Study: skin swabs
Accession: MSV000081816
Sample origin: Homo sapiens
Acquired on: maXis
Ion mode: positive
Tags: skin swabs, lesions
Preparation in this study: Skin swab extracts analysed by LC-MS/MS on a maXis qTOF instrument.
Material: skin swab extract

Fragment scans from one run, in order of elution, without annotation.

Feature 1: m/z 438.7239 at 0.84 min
170.1191 (30);
188.1301 (82);
205.0663 (41);
206.1387 (1000);
207.1430 (90);
212.0370 (51);
230.0456 (33);
242.0498 (38);
253.0646 (30);
260.0583 (211);
278.0682 (58);
335.1243 (123);
336.1276 (41);
390.1143 (33)

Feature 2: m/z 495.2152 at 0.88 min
206.1402 (381);
213.1602 (145);
214.0736 (213);
226.0728 (190);
262.0948 (300);
290.0902 (172);
291.0926 (300);
292.1255 (249);
356.1451 (198);
374.1526 (317);
387.1512 (147);
449.2141 (1000);
450.2175 (480);
451.2170 (147)

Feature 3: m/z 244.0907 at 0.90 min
130.0499 (124);
148.8962 (28);
225.1150 (174);
244.0937 (1000)

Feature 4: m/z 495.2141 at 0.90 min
159.0941 (204);
227.0999 (176);
244.0840 (971);
245.0924 (229);
262.0932 (176);
288.0688 (166);
290.0944 (724);
360.1129 (292);
374.1485 (323);
415.1696 (209);
431.1967 (180);
449.2150 (1000);
450.2210 (558);
495.2188 (434)

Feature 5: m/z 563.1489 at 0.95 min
212.0389 (309);
224.9621 (258);
242.0477 (378);
258.0620 (311);
260.0599 (915);
261.0591 (266);
283.0838 (292);
335.1268 (356);
358.0311 (1000);
359.0354 (404);
360.0156 (263);
455.1970 (261);
465.2084 (657);
563.1566 (910)

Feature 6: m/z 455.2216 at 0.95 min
175.0261 (117);
206.1396 (106);
207.1411 (110);
228.1235 (279);
229.1196 (133);
230.0950 (131);
291.0760 (128);
291.1058 (112);
297.9128 (106);
322.1097 (128);
325.1248 (243);
435.2280 (1000);
436.2275 (110);
438.1751 (152)

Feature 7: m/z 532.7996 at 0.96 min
188.1284 (98);
194.0898 (24);
206.1405 (92);
214.0754 (33);
225.1123 (951);
226.1139 (104);
227.1063 (31);
240.0940 (30);
244.0862 (105);
246.1332 (35);
262.0903 (48);
327.6778 (1000);
328.1798 (166);
329.6842 (56)

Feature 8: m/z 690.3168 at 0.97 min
228.1176 (116);
244.0164 (131);
244.0854 (627);
245.0875 (150);
262.0996 (172);
374.1488 (334);
449.2127 (467);
450.2223 (289);
465.1958 (269);
470.1558 (294);
485.1930 (1000);
486.1918 (194);
487.1987 (422);
488.1789 (289)

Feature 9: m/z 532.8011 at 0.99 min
188.1266 (73);
194.0930 (25);
206.1455 (52);
225.1130 (1000);
226.1080 (29);
227.1055 (37);
244.0842 (37);
326.0243 (27);
327.6791 (676);
328.1805 (183);
328.6768 (46);
329.1743 (25);
329.6668 (31);
435.2241 (38)

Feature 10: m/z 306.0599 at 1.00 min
132.1078 (177);
147.0777 (288);
175.0717 (252);
181.9945 (306);
185.9902 (160);
187.0023 (152);
212.0346 (475);
230.0501 (196);
232.0574 (325);
260.0589 (1000);
278.0686 (154);
283.0645 (167);
289.1160 (217);
292.0414 (221)

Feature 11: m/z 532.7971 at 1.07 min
163.0399 (53);
188.0179 (58);
188.1282 (134);
206.1364 (90);
216.1041 (58);
225.1122 (1000);
226.1145 (119);
228.1176 (61);
244.0848 (54);
262.0880 (40);
327.6770 (834);
328.1856 (220);
518.1470 (62);
531.2242 (65)

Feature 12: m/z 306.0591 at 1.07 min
172.0223 (149);
188.1228 (153);
202.0578 (125);
204.9934 (157);
212.0301 (126);
230.0511 (219);
230.0631 (215);
231.0584 (166);
242.0458 (386);
243.0522 (130);
260.0576 (1000);
278.0669 (628);
301.0796 (253);
306.0614 (342)

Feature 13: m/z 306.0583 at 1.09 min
107.0719 (218);
125.9921 (200);
164.9889 (220);
187.9881 (286);
212.0372 (584);
230.0470 (235);
253.0609 (200);
258.0386 (240);
260.0589 (1000);
261.0604 (281);
278.0700 (681);
298.0658 (180);
301.0838 (424);
306.0606 (517)

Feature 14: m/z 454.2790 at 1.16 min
248.0921 (104);
249.0663 (133);
249.1556 (1000);
249.2618 (73);
250.1611 (175);
299.0910 (59);
308.0942 (102);
332.8942 (54);
392.9930 (84);
434.1804 (68)

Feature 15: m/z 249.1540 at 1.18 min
129.0549 (118);
167.9142 (26);
186.1112 (100);
206.1394 (257);
226.0399 (97);
244.0489 (136);
249.1571 (1000)

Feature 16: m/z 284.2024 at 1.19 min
177.1197 (301);
188.0719 (182);
210.1438 (266);
223.0870 (163);
227.0132 (226);
229.2138 (179);
239.1501 (1000);
240.1469 (257);
244.0150 (207);
247.2413 (367);
259.1140 (307);
266.1508 (226);
282.1799 (223);
284.2015 (574)

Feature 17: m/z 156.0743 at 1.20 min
107.0019 (69);
107.0863 (92);
139.0699 (335);
156.0762 (1000)

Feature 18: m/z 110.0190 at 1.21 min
89.5047 (287);
89.5663 (35);
98.5127 (1000);
99.0138 (226)

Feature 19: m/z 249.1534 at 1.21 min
139.0780 (209);
190.9394 (85);
206.1400 (181);
207.0443 (46);
226.0394 (126);
249.1546 (1000)

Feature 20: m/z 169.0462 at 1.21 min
144.9856 (144);
169.0477 (1000)

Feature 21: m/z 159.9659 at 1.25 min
97.9701 (643);
113.9661 (218);
128.9365 (262);
141.9592 (1000)

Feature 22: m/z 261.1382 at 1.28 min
132.1039 (191);
159.0937 (153);
189.1221 (251);
195.9640 (301);
198.1089 (98);
203.0231 (225);
218.9931 (168);
234.0229 (283);
238.9979 (95);
243.0829 (283);
243.1423 (208);
244.1521 (217);
245.0890 (191);
261.1376 (1000)

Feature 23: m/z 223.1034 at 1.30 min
91.0557 (252);
117.0489 (83);
120.0823 (472);
141.9894 (321);
166.0867 (1000);
168.1855 (78);
177.1004 (954);
180.9901 (454);
218.0705 (362)

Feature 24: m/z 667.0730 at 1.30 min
205.0934 (51);
227.0722 (51);
227.9288 (61);
287.9491 (50);
331.9424 (59);
393.9688 (112);
415.9723 (51);
442.1914 (52);
455.9836 (49);
490.0035 (54);
540.0012 (169);
622.0303 (1000);
623.0284 (167);
652.2264 (52)

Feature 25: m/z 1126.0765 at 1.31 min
188.0713 (276);
189.0764 (168);
205.0979 (1000);
206.1061 (157);
249.0704 (88);
297.1387 (65);
360.9327 (79);
603.0585 (74);
678.0129 (76);
692.4473 (85);
922.0109 (409);
943.9953 (64);
971.1498 (68);
1088.1503 (58)

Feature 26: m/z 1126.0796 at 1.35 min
188.0695 (860);
189.0722 (190);
205.0994 (1000);
205.1398 (140);
206.0936 (211);
206.1376 (146);
228.0676 (132);
386.1985 (136);
791.0298 (95);
853.4140 (106);
858.0563 (104);
894.9232 (94);
922.0201 (611);
923.0062 (273)

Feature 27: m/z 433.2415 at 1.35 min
188.0701 (639);
189.0328 (139);
205.0948 (171);
211.1138 (187);
226.0789 (116);
227.1823 (137);
228.0706 (135);
228.1199 (1000);
229.1248 (155);
252.1101 (108);
331.4110 (36);
360.0623 (34);
393.8636 (90)

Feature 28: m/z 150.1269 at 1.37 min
91.0537 (353);
119.0836 (1000)

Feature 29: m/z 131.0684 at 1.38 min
113.0588 (535);
113.9650 (1000)

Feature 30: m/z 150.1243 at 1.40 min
90.7190 (104);
91.0545 (607);
110.0063 (1000)
